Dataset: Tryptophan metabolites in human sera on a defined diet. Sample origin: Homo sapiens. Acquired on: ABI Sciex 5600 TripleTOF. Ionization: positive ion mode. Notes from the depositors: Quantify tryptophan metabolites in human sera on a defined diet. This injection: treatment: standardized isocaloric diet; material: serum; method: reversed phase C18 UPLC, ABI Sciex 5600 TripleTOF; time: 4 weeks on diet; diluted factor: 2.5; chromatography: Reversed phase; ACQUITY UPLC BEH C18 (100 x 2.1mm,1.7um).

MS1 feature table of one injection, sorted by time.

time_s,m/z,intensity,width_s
338,225.134,9.8e1,21
338,135.128,9.3e1,53
338,253.207,8.8e1,34
338,197.936,7.1e1,9
338,219.918,5.7e1,14
338,177.965,4.8e1,14
341,153.069,1.5e2,9
341,200.093,6.9e1,32
343,193.141,1.1e2,92
343,209.138,9.7e1,48
343,207.195,5.8e1,12
345,392.333,1.0e2,34
345,133.941,8.2e1,99
345,132.976,7.3e1,37
345,243.913,6.8e1,23
345,197.171,5.1e1,23
347,236.152,1.3e2,16
347,171.013,8.0e1,23
347,191.953,7.8e1,28
347,100.940,4.2e1,16
350,259.180,2.7e2,14
350,234.007,1.5e2,78
350,225.983,1.0e2,23
350,175.994,9.8e1,62
350,413.315,9.4e1,16
350,171.096,8.7e1,34
350,262.887,7.3e1,30
350,178.140,6.7e1,64
350,108.970,5.8e1,62
350,188.076,4.5e1,23
350,146.946,4.0e1,25
352,123.091,3.2e2,9
352,95.093,2.6e2,11
352,353.358,1.7e2,23
352,237.196,9.5e1,30
352,184.904,8.4e1,25
352,173.149,4.1e1,18
352,189.977,3.9e1,18
354,183.120,5.8e2,11
354,311.240,3.6e2,14
